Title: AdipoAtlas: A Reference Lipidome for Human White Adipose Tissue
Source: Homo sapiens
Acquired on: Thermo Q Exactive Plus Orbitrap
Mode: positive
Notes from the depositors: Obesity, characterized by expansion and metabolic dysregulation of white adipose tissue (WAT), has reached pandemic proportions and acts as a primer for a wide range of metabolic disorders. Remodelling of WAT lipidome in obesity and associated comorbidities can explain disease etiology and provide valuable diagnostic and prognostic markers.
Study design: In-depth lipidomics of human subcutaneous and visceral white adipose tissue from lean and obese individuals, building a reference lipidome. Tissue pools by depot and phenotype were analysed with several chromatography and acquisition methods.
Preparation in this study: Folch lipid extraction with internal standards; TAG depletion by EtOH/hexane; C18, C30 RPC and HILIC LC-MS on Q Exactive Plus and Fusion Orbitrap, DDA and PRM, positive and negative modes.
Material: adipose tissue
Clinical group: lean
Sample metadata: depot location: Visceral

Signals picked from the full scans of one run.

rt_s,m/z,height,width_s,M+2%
57,613.359,2.1e6,7,-
57,437.756,9.5e5,7,-
57,485.781,9.0e5,8,-
57,393.228,8.3e5,10,-
57,477.959,7.2e5,3,-
57,468.959,4.7e6,7,-
57,527.661,3.1e6,7,-
57,630.860,2.9e6,5,-
57,525.307,2.7e6,8,-
57,591.346,2.5e6,8,-
57,738.449,1.4e6,7,-
57,432.743,1.3e6,5,-
57,529.807,1.0e6,7,-
57,378.236,9.6e5,9,-
57,543.988,9.3e5,6,-
57,441.260,9.0e5,3,-
57,675.388,8.8e5,7,-
57,571.687,8.6e5,7,-
57,595.846,8.4e5,5,-
57,551.820,8.0e5,9,-
57,760.461,7.6e5,8,-
57,701.411,7.6e5,6,-
57,465.778,7.6e5,2,-
57,679.900,7.5e5,9,-
57,484.638,7.5e5,6,-
57,471.266,7.5e5,9,-
57,549.798,7.2e5,6,-
57,573.833,7.0e5,7,-
57,636.376,6.0e5,6,-
57,570.336,5.9e5,6,-
58,452.278,5.8e6,7,-
58,483.635,5.3e6,7,-
58,218.920,5.3e6,5,-
58,317.143,4.9e6,8,-
58,155.054,4.8e6,10,-
58,273.117,4.2e6,9,-
58,361.169,3.9e6,8,48
58,159.028,3.2e6,11,-
58,694.923,3.2e6,7,-
58,716.435,3.0e6,7,-
58,488.873,2.9e6,4,-
58,454.284,2.8e6,7,-
58,542.808,2.6e6,5,-
58,304.894,2.3e6,10,-
58,459.267,2.3e6,8,-
58,470.611,2.0e6,5,-
58,499.962,1.9e6,4,-
58,498.782,1.8e6,5,-
58,284.910,1.8e6,5,-
58,485.287,1.6e6,7,-
58,439.609,1.6e6,7,-
58,476.769,1.6e6,5,-
58,423.737,1.4e6,6,-
58,695.425,1.3e6,7,-
58,422.882,1.3e6,5,-
58,136.048,1.3e6,9,-
58,354.895,1.3e6,5,-
58,487.800,1.1e6,7,-
58,132.077,1.0e6,11,-
58,206.894,1.0e6,5,-
58,483.758,9.9e5,5,-
58,696.900,9.7e5,5,-
58,229.091,9.6e5,9,-
58,593.824,9.4e5,4,-
58,411.234,9.1e5,9,-
58,454.953,9.0e5,9,-
58,529.313,8.9e5,5,-
58,490.869,8.6e5,3,-
58,531.325,8.5e5,9,-
58,410.856,8.4e5,4,-
58,410.729,8.2e5,5,-
58,505.771,7.6e5,6,-
58,545.286,7.4e5,4,-
58,546.831,7.3e5,3,-
58,710.417,6.7e5,9,-
58,450.262,6.3e5,8,-
58,611.325,6.2e5,5,-
58,377.726,6.1e5,5,-
58,592.317,5.8e5,8,-
58,494.288,5.8e5,5,-
58,352.898,5.0e6,4,-
58,498.310,4.8e6,7,-
58,512.986,4.8e6,8,-
58,430.265,4.1e6,9,-
58,608.847,3.8e6,5,-
58,566.889,3.3e6,5,-
58,333.207,2.8e6,10,-
58,564.821,2.6e6,5,-
58,357.698,2.1e6,5,-
58,405.196,2.1e6,6,-
58,520.795,1.8e6,5,-
58,236.072,1.8e6,7,-
58,401.724,1.7e6,6,-
58,657.385,1.6e6,7,-
58,415.241,1.6e6,8,-
58,401.764,1.5e6,8,-
58,557.012,1.4e6,7,-
58,454.755,1.3e6,4,-
58,702.863,1.3e6,4,-
58,624.847,1.3e6,5,-
58,302.196,1.3e6,8,-
58,367.208,1.2e6,10,-
58,390.733,1.2e6,7,-
58,455.936,1.2e6,5,-
58,514.638,1.2e6,5,-
58,571.811,1.0e6,5,-
58,406.236,9.8e5,9,-
58,440.869,9.5e5,7,-
58,364.225,9.3e5,9,-
58,527.785,8.7e5,5,-
58,692.835,8.7e5,3,-
58,463.768,8.3e5,6,-
58,184.108,7.9e5,8,-
58,221.170,7.9e5,9,-
58,342.869,7.5e5,3,-
58,439.732,7.3e5,6,-
58,478.844,6.5e5,3,-
58,279.155,6.1e5,11,-
58,567.299,5.9e5,4,-
58,286.907,5.9e5,5,-
58,349.224,5.9e5,5,-
59,357.236,5.7e6,9,-
59,498.901,5.6e6,5,-
59,420.885,4.1e6,4,-
59,465.286,3.9e6,8,-
59,547.320,2.9e6,7,-
59,586.834,2.8e6,5,-
59,503.294,2.8e6,8,-
59,246.206,2.5e6,8,-
59,408.252,2.3e6,8,-
59,652.873,2.3e6,4,-
59,634.876,2.2e6,4,-
59,346.707,2.2e6,9,-
59,379.711,1.9e6,6,-
59,326.709,1.9e6,8,-
59,674.886,1.8e6,4,-
59,368.720,1.7e6,9,-
59,556.860,1.6e6,5,-
59,242.926,1.5e6,6,-
59,513.654,1.5e6,8,-
59,323.181,1.4e6,9,-
59,154.098,1.4e6,8,-
59,243.942,1.3e6,5,-
59,324.694,1.3e6,10,-
59,372.882,1.2e6,8,-
59,445.750,1.1e6,4,-
59,335.685,1.0e6,5,-
59,666.391,1.0e6,9,-
59,738.949,9.5e5,7,-
59,107.967,9.3e5,7,-
59,449.222,9.0e5,7,-
59,187.058,8.6e5,10,-
59,586.363,8.5e5,7,-
59,381.726,8.2e5,5,-
59,697.361,7.7e5,6,-
59,615.837,7.7e5,4,-
59,589.312,7.7e5,4,-
59,388.716,7.6e5,3,-
59,443.765,7.6e5,4,-
59,399.739,7.5e5,5,-
59,770.850,7.3e5,3,-
59,488.295,7.0e5,6,-
59,517.645,6.8e5,5,-
59,532.297,6.8e5,8,-
59,421.751,6.5e5,10,-
59,558.857,6.5e5,2,-
59,134.118,5.9e5,8,-
59,253.066,5.7e5,7,-
59,231.084,5.6e6,9,-
59,428.249,5.4e6,9,-
59,402.233,5.1e6,9,-
59,692.406,5.0e6,8,-
59,319.136,4.6e6,5,-
59,379.249,4.6e6,8,-
59,694.422,4.2e6,8,-
59,137.046,3.8e6,13,-
59,349.183,3.8e6,5,-
59,481.281,3.6e6,8,-
59,446.260,3.5e6,9,-
59,235.238,3.2e6,5,-
59,652.412,3.0e6,8,-
59,185.065,2.9e6,9,-
59,490.286,2.8e6,9,-
59,386.238,2.7e6,8,-
59,569.333,2.5e6,9,-
59,565.283,2.3e6,4,-
59,423.275,2.3e6,8,-
59,452.780,2.3e6,8,-
59,327.201,2.2e6,9,-
59,521.257,2.2e6,5,-
59,477.231,2.0e6,5,-
59,534.312,2.0e6,9,-
59,393.209,2.0e6,6,-
59,437.254,1.9e6,9,-
59,335.724,1.8e6,8,-
59,389.178,1.8e6,6,-
59,301.126,1.7e6,7,-
59,437.236,1.7e6,5,-
59,433.204,1.7e6,6,-
59,445.288,1.6e6,7,-
